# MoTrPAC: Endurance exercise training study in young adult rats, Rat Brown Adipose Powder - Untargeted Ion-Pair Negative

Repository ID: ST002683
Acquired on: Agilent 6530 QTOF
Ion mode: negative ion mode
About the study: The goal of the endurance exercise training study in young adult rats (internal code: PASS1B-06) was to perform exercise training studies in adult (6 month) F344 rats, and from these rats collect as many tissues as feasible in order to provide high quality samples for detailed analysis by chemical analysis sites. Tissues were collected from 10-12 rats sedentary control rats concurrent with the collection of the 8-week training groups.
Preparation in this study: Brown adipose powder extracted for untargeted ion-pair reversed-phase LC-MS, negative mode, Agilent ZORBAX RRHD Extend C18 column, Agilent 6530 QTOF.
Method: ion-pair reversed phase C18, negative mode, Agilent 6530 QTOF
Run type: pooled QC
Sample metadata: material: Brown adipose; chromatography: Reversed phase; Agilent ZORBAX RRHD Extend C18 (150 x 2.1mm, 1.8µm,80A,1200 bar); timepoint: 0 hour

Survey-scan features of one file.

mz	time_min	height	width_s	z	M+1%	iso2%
447.301	14.18	2.1e3	7	-	-	-
1008.996	14.18	2.1e3	32	-	-	-
989.000	14.18	2.0e3	16	-	-	-
1066.018	14.18	1.9e3	8	-	-	-
115.916	14.18	1.8e3	28	-	-	-
987.010	14.18	1.8e3	7	-	-	-
1016.252	14.20	4.0e3	7	-	-	-
1149.006	14.20	3.1e3	27	-	-	-
1157.000	14.20	3.0e3	27	-	-	-
283.124	14.20	2.8e3	7	-	-	-
1177.004	14.20	2.7e3	32	-	-	-
1093.003	14.20	2.7e3	25	-	-	-
1183.012	14.20	2.5e3	11	-	-	-
1062.995	14.20	2.2e3	14	-	-	-
970.999	14.20	2.1e3	31	-	-	-
954.999	14.20	2.0e3	15	-	-	-
961.002	14.20	1.8e3	10	-	-	-
231.935	14.22	4.4e3	8	-	-	-
283.128	14.22	3.1e3	6	-	-	-
1197.003	14.22	3.1e3	25	-	-	-
1185.014	14.22	3.0e3	8	-	-	-
1175.000	14.22	3.0e3	28	-	-	-
1121.007	14.22	2.9e3	11	-	-	-
1087.008	14.22	2.8e3	10	-	-	-
1169.015	14.22	2.8e3	6	-	-	-
1189.016	14.22	2.8e3	7	1	90	97
1181.014	14.22	2.7e3	11	-	-	-
1156.033	14.22	2.5e3	7	-	-	-
1037.008	14.22	2.4e3	7	-	-	-
1021.003	14.22	2.3e3	11	-	-	-
1196.030	14.22	2.3e3	8	-	-	-
1047.007	14.22	2.3e3	10	1	103	-
1086.020	14.22	2.3e3	10	-	-	-
1110.024	14.22	2.3e3	7	-	-	-
1132.026	14.22	2.2e3	8	-	-	-
1014.988	14.22	2.2e3	28	-	-	-
1043.008	14.22	2.1e3	8	-	-	-
1052.023	14.22	2.1e3	8	-	-	-
1023.003	14.22	2.1e3	8	-	-	-
1078.021	14.22	2.0e3	7	-	-	-
1003.006	14.22	1.9e3	18	-	-	-
1058.023	14.22	1.9e3	6	-	-	-
468.268	14.22	1.9e3	11	-	-	-
997.000	14.22	1.9e3	8	1	98	-
1034.017	14.22	1.8e3	8	-	-	-
485.260	14.22	1.8e3	20	-	-	-
968.986	14.22	1.7e3	31	-	-	-
1187.007	14.23	3.0e3	11	-	-	-
1065.006	14.23	3.0e3	11	-	-	-
553.280	14.23	2.8e3	5	-	-	-
1133.011	14.23	2.7e3	11	1	81	-
1097.011	14.23	2.6e3	14	-	-	-
1159.006	14.23	2.6e3	32	-	-	-
1035.014	14.23	2.5e3	8	-	-	-
1164.027	14.23	2.4e3	10	-	-	-
1112.031	14.23	2.4e3	7	-	-	-
1041.003	14.23	2.3e3	11	-	-	-
1118.022	14.23	2.3e3	11	-	-	-
1018.992	14.23	2.3e3	26	-	-	-
1024.998	14.23	2.3e3	22	-	-	-
1138.024	14.23	2.2e3	11	-	-	-
1096.025	14.23	2.2e3	9	-	-	-
1128.026	14.23	2.1e3	13	-	-	-
1178.030	14.23	2.1e3	10	-	-	-
1140.022	14.23	2.1e3	10	-	-	-
988.015	14.23	2.0e3	9	-	-	-
554.286	14.23	1.9e3	5	-	-	-
922.987	14.23	1.7e3	21	-	-	-
996.695	14.25	8.1e3	15	-	-	-
564.269	14.25	6.4e3	7	-	-	-
231.933	14.25	4.6e3	26	-	-	-
952.999	14.25	4.3e3	19	1	56	-
1195.000	14.25	3.2e3	27	-	-	-
1116.999	14.25	3.0e3	25	-	-	-
1167.001	14.25	2.8e3	22	-	-	-
1166.018	14.25	2.7e3	17	-	-	-
1078.991	14.25	2.6e3	23	-	-	-
1060.994	14.25	2.6e3	32	-	-	-
1044.991	14.25	2.3e3	31	-	-	-
1058.990	14.25	2.2e3	25	-	-	-
998.997	14.25	2.2e3	28	-	-	-
956.992	14.25	2.1e3	22	-	-	-
1018.009	14.25	2.0e3	13	-	-	-
986.992	14.25	1.8e3	14	-	-	-
958.991	14.25	1.7e3	24	-	-	-
389.294	14.27	3.8e3	11	-	-	-
1098.007	14.27	3.1e3	26	-	-	-
1068.998	14.27	3.1e3	26	-	-	-
1152.994	14.27	2.9e3	11	-	-	-
1162.997	14.27	2.9e3	19	1	93	94
1179.000	14.27	2.8e3	24	-	-	-
1072.997	14.27	2.8e3	27	-	-	-
1070.995	14.27	2.7e3	11	-	-	-
1150.021	14.27	2.7e3	37	-	-	-
1044.009	14.27	2.7e3	18	-	-	-
1104.009	14.27	2.6e3	23	-	-	-
1151.001	14.27	2.5e3	29	-	-	-
1120.996	14.27	2.4e3	21	-	-	-
1076.998	14.27	2.4e3	17	-	-	-
1114.994	14.27	2.3e3	22	-	-	-
